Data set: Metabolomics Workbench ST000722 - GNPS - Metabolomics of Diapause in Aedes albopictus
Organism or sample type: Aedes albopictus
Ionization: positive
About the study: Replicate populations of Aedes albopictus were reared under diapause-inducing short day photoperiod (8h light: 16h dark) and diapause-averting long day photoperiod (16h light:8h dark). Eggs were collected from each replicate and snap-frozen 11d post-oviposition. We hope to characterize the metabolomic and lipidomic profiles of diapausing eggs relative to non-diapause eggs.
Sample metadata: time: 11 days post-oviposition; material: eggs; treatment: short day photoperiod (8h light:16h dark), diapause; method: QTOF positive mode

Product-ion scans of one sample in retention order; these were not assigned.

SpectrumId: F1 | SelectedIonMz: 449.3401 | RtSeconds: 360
Product m/z | abundance
449.3384 | 100
59.0630 | 44
345.0085 | 2
149.0283 | 2
145.1019 | 1

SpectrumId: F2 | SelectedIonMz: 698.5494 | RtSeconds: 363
Product m/z | abundance
680.5474 | 100
500.4826 | 43
206.1893 | 33
698.5559 | 18
518.4894 | 11
502.4935 | 3

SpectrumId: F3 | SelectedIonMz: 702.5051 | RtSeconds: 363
Product m/z | abundance
561.4868 | 100
702.5140 | 94
184.0724 | 14

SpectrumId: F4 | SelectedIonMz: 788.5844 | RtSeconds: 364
Product m/z | abundance
603.5344 | 100
647.5037 | 91
730.5381 | 18
361.2729 | 9
184.0727 | 3

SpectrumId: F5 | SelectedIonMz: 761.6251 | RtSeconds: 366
Product m/z | abundance
703.5760 | 100
184.0733 | 24
576.5085 | 7

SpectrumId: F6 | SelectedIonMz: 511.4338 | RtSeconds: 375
Product m/z | abundance
493.4805 | 100
208.2068 | 36
209.2097 | 29
475.4610 | 5
226.2201 | 5
227.2173 | 4
196.2062 | 3
493.4124 | 3
463.4737 | 2

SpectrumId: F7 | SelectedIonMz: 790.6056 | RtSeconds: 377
Product m/z | abundance
732.5553 | 100
184.0728 | 19
605.5447 | 15
649.5200 | 11

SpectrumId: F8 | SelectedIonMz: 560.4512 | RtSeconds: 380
Product m/z | abundance
560.4493 | 100
217.0700 | 72
97.0290 | 38
157.0491 | 31
542.4874 | 20
234.2199 | 14
139.0383 | 11
542.5179 | 8
199.0608 | 7
206.1938 | 3
217.1928 | 2

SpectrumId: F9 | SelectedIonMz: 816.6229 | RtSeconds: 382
Product m/z | abundance
758.5690 | 100
816.6207 | 20
184.0727 | 12

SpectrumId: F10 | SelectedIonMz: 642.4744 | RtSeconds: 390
Product m/z | abundance
642.4782 | 100
121.0647 | 19
201.0214 | 16
625.4438 | 4
625.4757 | 1

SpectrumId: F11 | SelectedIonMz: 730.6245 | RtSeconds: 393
Product m/z | abundance
184.0731 | 100
185.0757 | 19
712.5817 | 19
124.9998 | 3
571.5264 | 2
589.5266 | 2

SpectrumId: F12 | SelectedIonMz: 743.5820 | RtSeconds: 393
Product m/z | abundance
602.5221 | 100
601.5186 | 33
604.1323 | 4
600.6069 | 3
265.2529 | 2

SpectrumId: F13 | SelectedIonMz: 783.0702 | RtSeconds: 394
Product m/z | abundance
184.0721 | 100
185.0751 | 6
780.5559 | 5
602.5179 | 5
601.5157 | 4
781.5557 | 4
124.9995 | 3
758.6009 | 3
759.5554 | 2
758.5736 | 2
594.5283 | 2

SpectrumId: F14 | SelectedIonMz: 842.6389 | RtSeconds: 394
Product m/z | abundance
784.5845 | 100
842.6375 | 19
184.0729 | 10

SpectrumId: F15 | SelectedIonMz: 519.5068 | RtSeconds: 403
Product m/z | abundance
501.4877 | 100
206.1899 | 99
207.1933 | 70
489.4839 | 4
312.3258 | 2
313.3274 | 2

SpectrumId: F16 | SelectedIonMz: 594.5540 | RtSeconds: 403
Product m/z | abundance
594.5566 | 100
59.0618 | 13
518.4927 | 8
576.5219 | 4
577.4629 | 3
351.2673 | 2
577.5176 | 2
500.4719 | 2
353.2769 | 1
323.2203 | 1
206.1903 | 1
237.2169 | 1
312.2654 | 1
517.4375 | 1
351.2448 | 1
577.4337 | 1
576.5507 | 1
207.1770 | 1
353.2609 | 1
247.1865 | 1

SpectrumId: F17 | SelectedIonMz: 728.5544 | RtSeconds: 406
Product m/z | abundance
587.5381 | 100
710.5938 | 93
548.5414 | 64
566.5490 | 35
236.2367 | 20
530.5276 | 20
184.0723 | 4
532.5486 | 3
254.2476 | 3
264.2689 | 3
518.5327 | 3
208.2007 | 3

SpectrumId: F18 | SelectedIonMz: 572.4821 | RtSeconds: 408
Product m/z | abundance
572.4844 | 100
175.0595 | 52
115.0380 | 14
234.2228 | 6
555.4579 | 5
157.0497 | 3
97.0282 | 3
477.4324 | 3
262.2560 | 3
354.2725 | 2
495.4258 | 2
355.2744 | 1
311.2636 | 1
301.2254 | 1
459.4302 | 1
192.0907 | 1

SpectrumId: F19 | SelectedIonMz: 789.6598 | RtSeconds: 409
Product m/z | abundance
731.6060 | 100
604.5376 | 36
184.0727 | 22
603.5334 | 4

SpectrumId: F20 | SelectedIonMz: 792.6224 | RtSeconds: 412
Product m/z | abundance
734.5679 | 100
607.5606 | 67
651.5322 | 44
184.0728 | 20
578.5219 | 7
606.5605 | 7
719.5262 | 5
605.5380 | 4
549.5012 | 3
733.6194 | 3
521.4522 | 3
577.5073 | 2
605.5591 | 2
575.4977 | 2

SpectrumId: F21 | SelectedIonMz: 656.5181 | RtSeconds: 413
Product m/z | abundance
337.2719 | 100
639.4893 | 48
359.2522 | 27
335.2578 | 15
267.2110 | 14
285.2272 | 14
621.4921 | 13
311.2633 | 9
201.1657 | 8
529.4514 | 7
621.4619 | 6
467.3712 | 5
285.2117 | 5
117.0693 | 4
621.4149 | 4
81.0679 | 4
339.2899 | 3
189.1760 | 3
621.5291 | 3
341.2982 | 3
337.0742 | 3
547.4557 | 3

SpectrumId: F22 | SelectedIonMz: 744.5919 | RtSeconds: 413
Product m/z | abundance
603.5347 | 100
184.0725 | 10

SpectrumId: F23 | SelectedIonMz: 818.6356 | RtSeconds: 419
Product m/z | abundance
760.5842 | 100
818.6387 | 35
184.0730 | 11
633.5786 | 8
547.4782 | 2

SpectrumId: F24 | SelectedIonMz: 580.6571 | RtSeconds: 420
Product m/z | abundance
544.5118 | 100
562.5204 | 89
206.1911 | 41
339.2860 | 29
517.4556 | 18
311.2487 | 14
532.5228 | 13
545.4479 | 12
208.2031 | 10
283.2238 | 8
563.4760 | 7
189.1653 | 7
563.4536 | 7
563.5664 | 6
207.0993 | 5
445.4372 | 5
356.3575 | 5
337.2922 | 5
207.1748 | 4
60.0479 | 4
336.3240 | 3
547.4860 | 3

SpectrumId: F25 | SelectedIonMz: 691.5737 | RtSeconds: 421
Product m/z | abundance
550.5547 | 100
691.5723 | 54
550.4908 | 6

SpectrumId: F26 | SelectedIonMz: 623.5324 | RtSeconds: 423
Product m/z | abundance
623.5239 | 100
59.0627 | 15
380.2887 | 12
546.4602 | 11
379.2861 | 8
606.4756 | 6
326.2406 | 5
325.2356 | 5
382.3158 | 2
352.2611 | 2
354.2768 | 2
381.3018 | 1
351.2439 | 1
605.5600 | 1
353.2756 | 1
588.4573 | 1
588.4801 | 1
263.2386 | 1
161.1242 | 1
621.5689 | 1
621.4774 | 1
264.2387 | 1

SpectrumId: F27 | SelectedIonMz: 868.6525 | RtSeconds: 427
Product m/z | abundance
810.5992 | 100
868.6603 | 45
754.6812 | 25
851.6655 | 24
771.7021 | 13
184.0731 | 9
121.0647 | 4
736.6634 | 4

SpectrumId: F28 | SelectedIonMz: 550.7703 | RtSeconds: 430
Product m/z | abundance
264.2651 | 100
532.5271 | 97
514.4824 | 64
473.4189 | 46
532.5109 | 32
121.0967 | 31
110.1024 | 15

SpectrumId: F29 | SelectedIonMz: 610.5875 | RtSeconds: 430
Product m/z | abundance
575.4943 | 100
338.2775 | 29
593.5055 | 28
312.2620 | 26
339.2811 | 22
313.2642 | 17
311.2581 | 16
337.2736 | 14
59.0628 | 8
574.4876 | 4
573.4872 | 2
283.2618 | 2

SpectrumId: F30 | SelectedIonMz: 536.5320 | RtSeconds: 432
Product m/z | abundance
536.5314 | 100
265.2710 | 28
264.2682 | 17
266.2751 | 15
518.5198 | 8
284.2880 | 3
283.2794 | 2
253.2717 | 2
282.2777 | 2
281.0534 | 2
252.2705 | 2
254.2723 | 2
534.8171 | 1
506.5367 | 1
270.2885 | 1
415.0340 | 1
209.2087 | 1
283.2913 | 1
500.4792 | 1
223.2232 | 1
503.1017 | 1

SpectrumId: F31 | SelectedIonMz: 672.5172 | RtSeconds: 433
Product m/z | abundance
672.5198 | 100
353.2678 | 23
509.4459 | 8
654.6109 | 8
595.4761 | 6
655.5053 | 6
311.2532 | 6
637.5429 | 6
267.2098 | 4
401.2565 | 4
131.0869 | 3
201.1609 | 3
285.2193 | 3
531.5024 | 2
401.2749 | 2
285.2344 | 2
455.3297 | 2
175.1458 | 1
133.1006 | 1
117.0510 | 1
426.3237 | 1
367.3377 | 1

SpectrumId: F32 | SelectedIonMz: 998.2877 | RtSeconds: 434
Product m/z | abundance
998.2917 | 100
371.0979 | 13
429.0867 | 11
355.0666 | 11
445.1152 | 9
963.2567 | 9
503.1044 | 7
341.0177 | 5
281.0510 | 3
415.0398 | 2
573.4842 | 2
519.1487 | 2
429.1108 | 1
223.0646 | 1
267.0016 | 1
355.1010 | 1
995.1088 | 1
725.1631 | 1
297.0848 | 1
651.1401 | 1
608.5239 | 1
963.3166 | 1

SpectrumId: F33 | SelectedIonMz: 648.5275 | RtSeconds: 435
Product m/z | abundance
648.5229 | 100
377.2674 | 27
353.2692 | 18
571.4760 | 15
631.4893 | 9
261.2203 | 6
237.2187 | 2
317.2518 | 2
379.2715 | 2
379.2870 | 2
507.4904 | 1
573.4977 | 1
121.1034 | 1
351.2465 | 1
149.1313 | 1
163.1516 | 1
243.2065 | 1
261.2319 | 1
131.0809 | 1
646.4324 | 1
405.3122 | 1
571.5192 | 1

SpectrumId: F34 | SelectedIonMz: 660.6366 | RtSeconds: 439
Product m/z | abundance
660.6406 | 100
336.3252 | 20
615.5776 | 14
340.2931 | 11
643.5240 | 11
308.2951 | 9
341.2955 | 8
339.2900 | 6
625.5128 | 6
286.2250 | 2
361.2668 | 2
360.2615 | 2
287.2296 | 2
268.2138 | 1
359.2574 | 1
285.2226 | 1
337.2763 | 1
267.2096 | 1
642.6175 | 1
201.1624 | 1
269.2224 | 1
642.5651 | 1

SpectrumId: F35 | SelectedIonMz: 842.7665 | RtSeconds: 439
Product m/z | abundance
825.7374 | 100
842.7595 | 82
784.5861 | 44
121.0645 | 29
669.6570 | 24
807.7167 | 9
789.7037 | 8
184.0737 | 6
687.6613 | 5
782.4795 | 5
771.6815 | 4
771.7346 | 4
563.4536 | 4
789.7308 | 3
687.6961 | 3

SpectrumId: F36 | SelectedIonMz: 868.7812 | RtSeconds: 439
Product m/z | abundance
810.6020 | 100
851.7601 | 42
868.7834 | 24
565.5426 | 23
121.0637 | 22
184.0732 | 16
815.7125 | 12
565.5710 | 12
851.7162 | 11
695.6526 | 8
810.6455 | 8
833.7145 | 7
833.6772 | 6
467.3477 | 6
808.0304 | 5
677.6605 | 4
851.6492 | 4
713.6889 | 4
695.6835 | 4
850.6749 | 3
851.6824 | 3
577.5095 | 3

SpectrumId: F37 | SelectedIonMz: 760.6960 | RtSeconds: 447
Product m/z | abundance
184.0726 | 100
185.0756 | 30
742.6246 | 13
601.5739 | 9
758.2099 | 6
124.9997 | 5
619.5785 | 2
86.0971 | 2

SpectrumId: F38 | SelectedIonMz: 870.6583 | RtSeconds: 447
Product m/z | abundance
870.6642 | 100
853.6273 | 22
197.0814 | 20
812.6326 | 9
812.5945 | 6
787.6091 | 4
237.1124 | 3
835.6544 | 3
657.5557 | 3
591.4846 | 3
592.4738 | 2
853.6990 | 2
853.7563 | 2
573.4843 | 2
659.5131 | 2
730.5751 | 2
184.0743 | 2
603.5256 | 2
797.5954 | 2
201.1613 | 2
331.2541 | 1
835.5804 | 1

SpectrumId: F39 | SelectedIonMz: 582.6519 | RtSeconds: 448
Product m/z | abundance
311.2588 | 100
547.4750 | 93
339.2893 | 11
564.5300 | 10
564.5597 | 8
565.4901 | 8
237.2216 | 8
546.5212 | 7
549.4890 | 7
326.3134 | 5
283.2208 | 5
546.5709 | 5
313.2785 | 4
565.4635 | 4
121.1018 | 4
135.1154 | 3
310.2794 | 3
534.5269 | 2
528.5547 | 2

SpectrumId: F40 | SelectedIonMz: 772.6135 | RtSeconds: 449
Product m/z | abundance
772.6167 | 100
631.5656 | 33
184.0726 | 23
770.1594 | 1

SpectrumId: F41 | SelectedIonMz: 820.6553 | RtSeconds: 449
Product m/z | abundance
762.5998 | 100
820.6513 | 41
184.0733 | 12
549.4899 | 4
547.4749 | 2

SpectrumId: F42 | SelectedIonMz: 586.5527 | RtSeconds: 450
Product m/z | abundance
551.4936 | 100
313.2681 | 24
314.2771 | 21
312.2614 | 20
315.2802 | 15
311.2582 | 11
569.5019 | 8
550.4886 | 5
549.4884 | 3

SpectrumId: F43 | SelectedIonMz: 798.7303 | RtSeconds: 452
Product m/z | abundance
780.6321 | 100
184.0726 | 73
600.5696 | 60
781.7056 | 59
657.5716 | 24
121.0642 | 23
185.0752 | 18
618.5847 | 9
763.6942 | 9
262.2510 | 8
186.0762 | 8
602.5800 | 4
643.6541 | 3

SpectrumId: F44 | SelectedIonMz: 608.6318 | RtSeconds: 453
Product m/z | abundance
573.4890 | 100
590.5511 | 81
311.2592 | 56
337.2749 | 53
496.2742 | 42
572.5345 | 34
552.3254 | 31
206.1877 | 23
591.5107 | 22
575.5025 | 20
208.2034 | 18
339.2859 | 18
440.2076 | 18
495.2735 | 15
530.5366 | 14
573.5428 | 13
310.3080 | 8
572.5674 | 7
551.3212 | 6
555.5264 | 6
591.4859 | 6
282.2757 | 5

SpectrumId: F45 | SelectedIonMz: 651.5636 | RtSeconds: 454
Product m/z | abundance
380.2885 | 100
574.4900 | 99
379.2830 | 70
354.2720 | 61
353.2675 | 58
59.0622 | 23
634.5081 | 23
263.2354 | 7
264.2402 | 7
573.4785 | 6
237.2238 | 4
238.2256 | 3
573.5034 | 3
245.2254 | 3
381.2978 | 2
149.1304 | 2
219.2066 | 2
246.2272 | 2

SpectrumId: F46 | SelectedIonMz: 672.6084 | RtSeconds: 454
Product m/z | abundance
672.6138 | 100
654.6028 | 58
636.5907 | 14
254.2489 | 6
618.5819 | 5
236.2366 | 2
282.2791 | 2
272.2580 | 2
300.2932 | 2
606.5767 | 2
670.4706 | 1
424.3721 | 1
264.2673 | 1

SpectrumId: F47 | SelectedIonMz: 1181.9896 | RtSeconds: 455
Product m/z | abundance
588.5306 | 100
589.5345 | 100
615.4940 | 68
616.4947 | 32
589.4762 | 10

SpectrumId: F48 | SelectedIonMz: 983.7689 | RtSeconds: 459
Product m/z | abundance
886.7825 | 100
869.7540 | 94
966.7447 | 74
983.7652 | 51
697.6837 | 20
833.7417 | 18
137.0598 | 14
815.7295 | 11
851.7491 | 9
903.7681 | 8
715.6962 | 7
851.7774 | 3
733.7227 | 2

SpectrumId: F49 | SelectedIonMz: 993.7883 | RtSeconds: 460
Product m/z | abundance
879.7798 | 100
976.7634 | 97
896.8052 | 96
993.7859 | 33
843.7560 | 21
723.6998 | 19
121.0644 | 16
861.7693 | 11
741.7141 | 9
959.7366 | 4

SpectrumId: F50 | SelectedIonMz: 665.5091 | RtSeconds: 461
Product m/z | abundance
609.3966 | 100
553.3330 | 71
497.2701 | 55
496.2684 | 42
552.3274 | 32
608.3916 | 19
440.2060 | 13
441.2092 | 12
495.2655 | 9
439.2032 | 4
384.1406 | 4
385.1415 | 3
551.3250 | 3
328.0814 | 2

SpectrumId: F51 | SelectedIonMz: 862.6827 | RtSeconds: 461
Product m/z | abundance
700.6407 | 100
682.6366 | 41
664.6107 | 5
845.7212 | 4
844.7474 | 4
184.0740 | 4
802.5540 | 4
803.5333 | 3
547.4803 | 3
827.6740 | 3
664.6435 | 3
591.5127 | 3
762.6047 | 3
575.5070 | 3
559.4024 | 3
827.6156 | 2
559.4266 | 2
591.4366 | 2

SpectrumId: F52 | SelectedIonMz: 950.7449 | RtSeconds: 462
Product m/z | abundance
853.7647 | 100
950.7476 | 84
870.7913 | 77
697.6855 | 25
121.0647 | 21
817.7422 | 16
835.7535 | 10
933.7227 | 10
715.6954 | 10
799.7388 | 5

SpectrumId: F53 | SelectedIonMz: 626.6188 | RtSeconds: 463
Product m/z | abundance
626.6174 | 100
59.0628 | 12
591.5150 | 3
591.5372 | 2
609.5280 | 2
609.4877 | 2
568.5625 | 2
337.2748 | 1
327.2545 | 1
549.4788 | 1
550.5515 | 1
353.2736 | 1
355.2793 | 1
328.2819 | 1
309.2404 | 1
624.6270 | 1
338.2806 | 1
339.2862 | 1
329.2868 | 1
354.3012 | 1
277.2160 | 1
328.2970 | 1

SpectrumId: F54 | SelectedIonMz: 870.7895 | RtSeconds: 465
Product m/z | abundance
853.7703 | 100
870.7798 | 96
121.0656 | 24
697.6768 | 11
591.5542 | 10
592.5474 | 8
817.7270 | 7
810.6022 | 7
835.7489 | 6
817.7548 | 6
697.7065 | 5
810.5282 | 4
767.4972 | 4
835.7776 | 4
519.4386 | 4
715.7079 | 3
853.6589 | 3
812.6282 | 3
599.5062 | 3
835.7147 | 3
137.0596 | 3
835.6237 | 3

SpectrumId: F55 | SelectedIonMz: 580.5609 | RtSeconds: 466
Product m/z | abundance
562.5553 | 100
580.5636 | 31
222.2204 | 16
208.2054 | 12
544.5420 | 9
236.2368 | 8
302.1447 | 5
301.1414 | 5
532.5482 | 3
240.2321 | 3
264.2663 | 2

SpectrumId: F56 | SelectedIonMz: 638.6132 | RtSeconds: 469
Product m/z | abundance
638.6085 | 100
603.5256 | 22
311.2925 | 12
283.2628 | 10
621.5348 | 6
339.2851 | 6
367.2852 | 4
340.2923 | 4
353.2682 | 4
338.2785 | 4
341.2953 | 3
337.2722 | 3
59.0627 | 2
561.4869 | 2
547.4745 | 1
381.3021 | 1
336.2619 | 1
342.3079 | 1
636.5574 | 1
343.3145 | 1
562.5569 | 1
395.3176 | 1

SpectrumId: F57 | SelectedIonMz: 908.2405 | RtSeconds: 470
Product m/z | abundance
908.2346 | 100
371.1013 | 20
355.0715 | 16
445.1200 | 14
811.7420 | 9
429.0892 | 8
281.0499 | 5
341.0153 | 5
630.5135 | 5
121.0641 | 4
810.7308 | 4
828.7806 | 3
809.7356 | 3
519.1381 | 3
827.7641 | 2
891.7031 | 2
266.9943 | 2
297.0864 | 2
793.7478 | 2
810.7599 | 2
503.1032 | 2
223.0617 | 2

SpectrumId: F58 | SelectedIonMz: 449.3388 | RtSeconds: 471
Product m/z | abundance
449.3380 | 100
59.0632 | 40

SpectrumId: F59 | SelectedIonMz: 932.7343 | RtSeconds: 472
Product m/z | abundance
932.7413 | 100
835.7470 | 38
852.7731 | 34
835.7814 | 23
121.0655 | 15
814.6165 | 12
897.7164 | 9
817.7455 | 9
915.6952 | 9
915.7271 | 6
799.7371 | 5
879.6744 | 5
788.5904 | 5
879.7581 | 4
915.7745 | 4
549.4698 | 4
697.6779 | 3
817.7104 | 3
788.6327 | 3
715.6853 | 2
184.0698 | 2
633.6082 | 2

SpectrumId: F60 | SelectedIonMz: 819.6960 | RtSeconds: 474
Product m/z | abundance
819.6863 | 100
591.5678 | 60
732.5895 | 59
761.5829 | 13
548.4737 | 8
634.5847 | 3
547.4699 | 3
184.0734 | 2
784.6405 | 1
576.5092 | 1
760.5899 | 1

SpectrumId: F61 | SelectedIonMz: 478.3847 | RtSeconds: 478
Product m/z | abundance
88.1131 | 100
478.3849 | 99
396.4253 | 8
337.2706 | 3
167.9930 | 2

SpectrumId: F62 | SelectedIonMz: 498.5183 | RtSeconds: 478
Product m/z | abundance
481.4978 | 100
463.4899 | 36
445.4807 | 20
165.0882 | 9
463.3816 | 7
211.0937 | 6
95.0870 | 5
137.1322 | 4
111.1134 | 4
109.1004 | 4
123.1173 | 4
372.9703 | 4
81.0705 | 4
97.1006 | 4
481.3791 | 3
69.0710 | 3
67.0561 | 2
85.1030 | 2
139.1506 | 2
125.1367 | 2
431.3929 | 2

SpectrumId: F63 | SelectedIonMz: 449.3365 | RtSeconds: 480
Product m/z | abundance
449.3367 | 100
59.0630 | 44
